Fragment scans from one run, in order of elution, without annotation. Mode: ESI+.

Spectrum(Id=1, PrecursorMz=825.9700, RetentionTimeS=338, m_z=[232.932,261.892,297.935,357.903,435.287,451.925,623.313,693.958,695.971,825.968], I=[17,16,15,20,17,15,19,20,15,100])

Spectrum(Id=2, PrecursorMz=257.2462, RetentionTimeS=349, m_z=[89.057,95.082,117.082,163.074,196.185,220.206,239.141,248.080,253.075,257.246], I=[21,14,17,17,18,35,16,8,10,100])

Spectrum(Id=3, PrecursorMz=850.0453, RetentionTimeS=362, m_z=[227.931,269.932,410.005,543.678,557.148,563.928,675.988,807.998,808.984,850.042], I=[14,16,16,17,17,18,18,100,17,71])

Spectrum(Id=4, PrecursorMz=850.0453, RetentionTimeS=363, m_z=[261.111,389.059,417.015,504.052,506.953,675.974,676.967,807.897,808.004,809.000], I=[11,17,11,12,11,18,15,22,100,32])

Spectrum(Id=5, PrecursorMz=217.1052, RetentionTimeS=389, m_z=[97.993,101.059,105.031,197.010,201.006,213.086,214.984,215.014,215.032,217.102], I=[21,14,30,16,13,12,14,16,14,100])

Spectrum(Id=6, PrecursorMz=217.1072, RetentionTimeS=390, m_z=[105.027,129.090,133.973,149.135,163.155,214.996,215.016,217.107], I=[34,26,18,27,9,27,28,100])

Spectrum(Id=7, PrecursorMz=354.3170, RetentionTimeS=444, m_z=[117.059,131.096,174.188,313.291,314.294,331.186,331.303,332.305,349.304,354.317], I=[8,9,9,35,12,12,100,19,13,96])

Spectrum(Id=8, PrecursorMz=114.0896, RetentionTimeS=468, m_z=[87.399,114.088], I=[7,100])

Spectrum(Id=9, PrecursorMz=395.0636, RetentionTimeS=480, m_z=[109.108,155.039,250.905,260.080,337.105,338.044,338.116,344.997,377.294,393.297], I=[16,11,11,21,100,14,10,10,9,12])

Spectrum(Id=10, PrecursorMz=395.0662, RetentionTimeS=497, m_z=[80.949,94.998,189.007,261.084,303.194,337.100,338.100,339.117,350.181,393.277], I=[24,9,16,16,23,100,31,16,32,32])

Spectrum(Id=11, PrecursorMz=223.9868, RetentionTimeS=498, m_z=[82.939,83.936,107.969,141.940,155.971,179.140,182.959,200.946,200.970,223.989], I=[25,28,23,24,22,22,24,53,100,24])

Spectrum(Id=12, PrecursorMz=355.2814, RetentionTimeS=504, m_z=[100.920,177.138,249.224,312.333,330.856,331.279,331.314,332.314,353.274,355.283], I=[6,9,7,13,7,16,21,15,20,100])

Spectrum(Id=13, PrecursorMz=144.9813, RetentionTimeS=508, m_z=[88.709,97.612,121.967,122.974], I=[8,8,100,15])

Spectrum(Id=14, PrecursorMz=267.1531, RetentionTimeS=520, m_z=[107.088,107.132,189.094,193.149,264.070,265.140], I=[51,26,67,81,26,100])

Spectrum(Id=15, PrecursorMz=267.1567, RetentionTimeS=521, m_z=[82.907,99.047,179.942,231.036,235.852,267.154], I=[4,14,4,12,4,100])

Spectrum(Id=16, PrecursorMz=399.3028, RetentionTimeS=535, m_z=[78.987,184.064,233.063,276.822,281.099,291.875,337.108,397.272,397.342,399.308], I=[6,14,20,6,20,6,19,10,15,100])

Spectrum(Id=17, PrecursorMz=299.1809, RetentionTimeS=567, m_z=[98.030,184.890,240.053,253.919,258.967,261.204,280.229,283.172,297.090,299.179], I=[5,15,10,19,8,12,11,10,11,100])

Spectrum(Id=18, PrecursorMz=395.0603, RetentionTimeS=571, m_z=[195.127,211.158,226.954,331.184,337.093,338.108,366.234,369.853,377.182,378.320], I=[21,20,16,13,100,42,17,15,24,20])

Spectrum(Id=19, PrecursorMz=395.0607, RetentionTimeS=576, m_z=[80.949,277.232,336.089,337.022,337.103,337.172,337.833,338.120,377.288,377.344], I=[10,13,13,18,100,20,8,53,10,20])

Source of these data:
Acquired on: maXis
Study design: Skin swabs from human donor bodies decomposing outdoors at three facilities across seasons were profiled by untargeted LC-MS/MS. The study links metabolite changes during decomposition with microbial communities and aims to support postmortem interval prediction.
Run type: blank
Method: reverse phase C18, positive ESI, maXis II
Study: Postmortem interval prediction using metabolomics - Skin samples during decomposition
